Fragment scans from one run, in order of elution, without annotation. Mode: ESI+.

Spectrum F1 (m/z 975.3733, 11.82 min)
159.0418;14,227.0611;100,363.1003;25,431.1232;16,437.3967;12,567.1714;17,635.1888;13,703.1998;38,771.2287;29,839.2451;27

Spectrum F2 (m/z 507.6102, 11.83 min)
130.0545;37,142.1371;38,166.1682;40,188.1928;35,301.3129;38,437.4448;51,441.5038;100,442.5112;49,505.3686;60,505.7909;36

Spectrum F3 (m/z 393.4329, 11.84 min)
108.0175;54,122.9819;46,159.0361;100,217.0345;45,227.0616;64,251.2614;54,266.2533;45,349.2365;46,391.3797;75,391.4391;48

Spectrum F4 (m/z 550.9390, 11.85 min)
170.1728;56,292.3456;35,353.3242;44,481.4986;65,482.4940;39,492.8055;39,508.7894;100,515.0762;36,548.6238;58,548.8357;48

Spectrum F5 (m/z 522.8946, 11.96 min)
184.9703;22,455.4882;20,455.5311;17,456.5348;22,464.7392;20,519.5948;20,519.8114;64,520.0825;19,520.8147;100,520.9156;23

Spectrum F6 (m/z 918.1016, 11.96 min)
519.8051;9,520.8098;10,521.6503;3,522.8439;100,522.9753;4,523.8473;50,524.8524;12,525.5356;11,526.5392;4,526.5696;7

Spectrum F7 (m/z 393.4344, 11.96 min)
159.0461;86,227.0581;79,244.0544;54,281.1205;49,311.1494;64,391.3738;100

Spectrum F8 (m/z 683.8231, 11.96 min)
227.0611;91,353.4269;60,360.1965;98,429.2824;100,448.1181;66,527.5219;57,529.5623;54,613.6284;97,681.7481;58,681.8866;54

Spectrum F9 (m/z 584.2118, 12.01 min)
227.0596;100,244.0589;27,363.1007;38,380.0988;38,448.1180;32,536.8308;67,537.8319;36,580.9158;69,581.9182;45,582.6774;37

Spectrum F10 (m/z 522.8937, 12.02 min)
222.1814;23,233.0849;34,321.0146;19,371.3384;22,387.4030;27,480.7421;21,519.8055;100,520.1107;21,520.5715;19,520.8149;73

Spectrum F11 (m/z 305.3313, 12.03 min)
91.1107;86,98.9737;67,173.1801;61,183.9374;55,234.2408;67,303.2884;100,303.3321;61

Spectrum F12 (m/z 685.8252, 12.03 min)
227.0587;42,229.1673;20,233.0941;18,312.0724;25,334.0587;23,364.1036;18,410.3116;20,559.7254;18,649.3111;25,683.7524;100

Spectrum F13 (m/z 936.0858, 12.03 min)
227.0552;47,266.0871;18,431.1124;21,494.8005;20,503.4807;100,504.4838;35,607.5433;25,693.6215;24,694.6207;23,934.0160;28

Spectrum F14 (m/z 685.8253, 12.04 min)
126.9815;12,155.1395;18,207.1354;12,227.0601;28,244.0554;11,477.3769;13,484.4594;16,497.5058;12,683.7582;100,683.9571;13

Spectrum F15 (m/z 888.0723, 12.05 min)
459.4389;11,473.4608;21,487.4814;19,515.4918;63,516.4930;19,547.5289;16,575.5400;100,576.5446;31,869.9724;8,885.9769;27

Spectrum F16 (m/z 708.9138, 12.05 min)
439.4109;37,495.5019;100,496.5060;32,497.5094;9,551.5907;56,552.5948;18,607.6809;14,663.7692;79,664.7733;25,665.7772;12

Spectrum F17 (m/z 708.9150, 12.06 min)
439.4160;15,495.5073;78,496.5096;28,497.5167;5,551.5977;41,552.5993;15,607.6838;23,663.7770;100,664.7798;54,665.7821;14

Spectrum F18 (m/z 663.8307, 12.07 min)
383.3239;54,431.1193;29,439.4195;71,440.4240;44,495.5073;100,551.5942;31,552.5942;21,607.6880;53,608.6899;24,661.8093;22

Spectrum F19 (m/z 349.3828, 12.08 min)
130.0475;61,203.2037;59,217.0331;78,217.1826;58,310.3640;58,311.2691;58,347.2914;100,347.3457;62,347.3931;51

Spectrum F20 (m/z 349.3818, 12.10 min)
159.0412;28,207.1482;43,218.2774;48,266.0955;62,283.1121;37,284.1007;35,347.2973;42,347.3864;100

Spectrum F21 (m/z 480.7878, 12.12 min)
166.1689;18,219.0251;18,355.0453;21,415.3939;20,441.5118;100,443.6591;18,474.5240;18,478.5671;20,478.7381;23,478.8252;18

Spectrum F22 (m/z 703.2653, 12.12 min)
159.0411;16,227.0629;32,363.1025;14,431.1222;48,439.4183;22,495.5090;100,551.5952;36,607.6858;24,663.7748;73,701.7466;17

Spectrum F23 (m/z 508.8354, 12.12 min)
271.1117;58,310.9776;58,357.3062;64,371.3460;100,438.4769;63,439.3630;61,440.3776;70,471.3344;99,505.8116;59,507.2780;61

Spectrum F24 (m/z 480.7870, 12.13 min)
159.0415;63,166.1638;31,227.0626;39,243.2343;32,244.0583;46,297.0308;29,441.5210;100,442.5162;47,463.5262;29,478.0232;32

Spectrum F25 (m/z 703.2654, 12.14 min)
159.0424;18,227.0589;41,363.1013;27,431.1258;67,439.4143;42,495.5060;81,551.5927;60,663.7751;100,700.9236;23,701.7429;19

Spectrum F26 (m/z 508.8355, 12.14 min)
108.0202;27,134.0959;26,295.2980;24,305.1137;24,370.0642;26,441.5127;100,475.5433;29,480.7539;25,492.7815;32,506.5792;25

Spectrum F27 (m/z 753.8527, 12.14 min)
227.0632;20,363.1054;14,614.4193;11,617.8126;11,683.7645;12,685.7687;100,686.7740;80,687.7781;18,689.8612;11,710.7510;11

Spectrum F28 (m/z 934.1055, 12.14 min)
227.0601;74,271.2110;83,477.5161;37,503.4901;100,606.5809;39,685.7756;45,693.6315;36,859.9702;44,860.9617;35,901.9988;40

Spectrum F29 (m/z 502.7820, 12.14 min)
127.1037;32,227.0606;63,266.0764;35,285.1049;34,437.4342;32,437.4606;100,459.3414;32,468.5222;32,497.0931;33,500.6087;52

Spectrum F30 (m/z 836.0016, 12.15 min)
159.0401;14,173.1621;100,227.0604;38,363.1035;16,431.1194;11,506.5837;7,567.1589;22,635.1783;16,703.2075;17,772.2509;7

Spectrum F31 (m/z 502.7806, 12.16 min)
159.0383;50,227.0589;90,355.3402;44,389.0406;43,433.1412;40,434.9487;41,437.4472;59,497.0511;40,500.7607;100,501.0316;44

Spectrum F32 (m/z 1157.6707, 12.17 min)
227.0618;17,431.1171;8,494.8046;100,495.8045;63,496.8076;13,499.1384;23,685.7770;16,838.6771;8,910.0129;8,1090.6678;8

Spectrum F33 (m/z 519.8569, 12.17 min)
152.0623;60,159.0369;60,227.0567;100,233.1816;63,244.0632;76,266.1013;63,475.3461;66,486.0293;67,516.7769;62,517.6195;92

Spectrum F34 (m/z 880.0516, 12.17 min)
178.0977;6,215.2309;12,217.2082;100,218.2124;13,227.0627;18,247.2563;6,266.0913;11,363.0996;7,742.2307;8,876.9764;7

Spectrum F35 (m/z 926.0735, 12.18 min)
227.0605;89,363.1034;59,494.8057;100,495.7988;64,597.5224;45,598.5341;44,682.6096;48,683.6111;90,788.2283;54,923.9998;48

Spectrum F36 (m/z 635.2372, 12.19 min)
91.0319;15,159.0407;31,227.0593;72,363.1024;100,364.1033;14,431.1250;47,432.1189;19,433.4227;13,499.1401;17,632.8701;14

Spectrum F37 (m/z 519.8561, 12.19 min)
164.9494;37,289.3056;38,455.5314;37,480.7379;52,481.7398;37,486.0392;42,489.9515;43,517.4574;37,517.6194;100,517.8494;40

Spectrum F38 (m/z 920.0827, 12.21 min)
227.0617;100,257.2233;57,441.5076;66,442.5072;49,503.4897;44,676.6384;39,683.6146;40,832.9525;53,833.9576;46,918.0244;63

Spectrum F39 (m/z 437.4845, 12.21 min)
136.1774;49,185.1046;40,198.1880;52,199.1949;52,227.0548;58,233.0902;39,301.1152;44,371.3402;100,398.8214;46,399.4137;48

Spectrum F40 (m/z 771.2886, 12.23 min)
159.0421;61,227.0597;100,363.0977;34,404.6842;23,431.1171;29,499.1385;40,567.1633;33,635.1780;14,703.2058;12,767.9495;15

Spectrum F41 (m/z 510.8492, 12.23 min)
172.1952;12,227.0654;9,357.3500;9,373.3625;10,442.4636;8,471.3349;23,473.3221;9,492.7827;12,507.5739;17,508.7903;100

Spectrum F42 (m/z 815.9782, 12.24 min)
159.0445;63,205.1819;53,227.0610;100,244.0616;56,256.0635;53,273.1065;64,363.1058;68,431.1205;74,499.1385;54,543.1988;58

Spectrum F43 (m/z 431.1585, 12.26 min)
57.9033;9,121.1002;8,159.0406;20,177.1982;8,227.0604;100,228.0606;12,266.0975;10,363.1034;11,429.4873;12,429.5247;16

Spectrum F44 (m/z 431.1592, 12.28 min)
116.1162;8,159.0422;20,210.2380;5,227.0597;100,228.0686;6,271.2713;6,305.1195;5,329.3473;6,363.1073;10,429.5240;8

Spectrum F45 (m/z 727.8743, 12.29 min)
159.0634;23,162.1274;23,227.0604;27,250.2695;22,253.0031;30,431.1179;21,472.3444;22,685.7689;100,686.7672;57,687.7769;25

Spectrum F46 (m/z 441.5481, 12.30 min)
275.2364;48,285.0582;51,305.3087;60,355.3308;51,371.3446;100,398.4377;52,423.9449;49,439.0151;72,439.4555;53,439.9872;55

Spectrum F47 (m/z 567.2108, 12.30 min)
159.0416;81,227.0626;100,266.0853;20,293.1104;18,295.0867;20,296.1675;18,363.1008;95,431.1261;57,510.8058;21,565.6436;18

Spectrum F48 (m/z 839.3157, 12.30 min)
159.0399;30,227.0622;100,363.1020;29,431.1209;24,546.7553;13,567.1625;67,703.2036;25,704.2256;13,771.2217;25,771.8629;15

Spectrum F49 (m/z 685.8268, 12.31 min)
122.1567;8,203.1755;8,214.2572;8,227.0609;20,233.1707;9,257.1263;8,380.1349;8,389.1030;8,431.1303;18,683.7661;100

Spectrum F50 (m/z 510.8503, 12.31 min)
227.0611;21,397.3818;25,441.5090;28,442.5161;25,465.4867;27,466.7256;28,471.3384;27,507.5745;26,508.5804;30,508.7930;100

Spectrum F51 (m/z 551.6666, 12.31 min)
204.8525;46,215.1902;44,244.0763;54,480.7480;64,481.4953;100,493.8203;49,508.8037;69,520.0645;47,548.8387;67,549.5618;55

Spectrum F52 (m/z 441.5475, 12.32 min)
150.1964;35,189.1091;33,227.0638;43,267.1519;40,273.1996;32,313.0303;34,371.3394;100,438.4489;35,438.7195;55,439.4502;80

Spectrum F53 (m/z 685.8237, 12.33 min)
150.1988;15,159.0415;8,227.0631;33,266.0988;12,271.2198;10,312.0840;8,324.0899;8,363.1527;10,621.0416;9,683.7690;100

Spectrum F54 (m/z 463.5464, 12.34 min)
51.9261;26,227.0561;100,259.2042;31,260.0378;24,325.2085;25,337.3121;24,393.3968;98,394.3938;28,400.2625;34,461.5085;26

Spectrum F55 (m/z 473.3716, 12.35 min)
116.0878;18,171.1179;13,172.1685;56,173.1736;16,244.0234;15,271.0677;18,337.0353;13,470.9547;14,471.2555;100,471.4500;13

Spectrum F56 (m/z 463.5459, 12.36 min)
209.1468;21,227.0231;100,255.2747;21,257.0453;19,273.2796;20,274.2376;25,307.2847;20,363.0474;24,393.1742;19,423.0802;22

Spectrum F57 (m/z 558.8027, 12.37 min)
133.1234;10,150.1783;10,227.0217;15,279.2783;100,280.2803;14,363.0367;13,421.0091;12,487.5571;12,555.5498;19,556.5105;11

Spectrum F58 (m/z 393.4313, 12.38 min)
149.0636;30,159.0151;100,173.1744;32,256.2856;39,258.1684;27,329.3434;38,333.3784;37,391.2613;32,391.3039;28,391.3597;36

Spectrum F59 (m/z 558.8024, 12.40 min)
173.1517;10,243.1878;12,279.3235;100,280.3255;13,353.0705;16,431.3710;10,457.5163;10,473.5736;10,538.2291;10,555.5867;18

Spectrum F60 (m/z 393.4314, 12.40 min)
159.0370;100,164.8918;26,189.1314;24,213.1256;26,263.2147;33,296.8591;25,325.1794;25,349.3491;29,353.1537;31,391.3830;82

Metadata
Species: Cyanobacteria
Mass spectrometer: maXis
Preparation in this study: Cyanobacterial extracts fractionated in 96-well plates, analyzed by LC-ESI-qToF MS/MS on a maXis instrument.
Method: LC-ESI-qToF MS/MS, maXis
Data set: Cyanobacteria
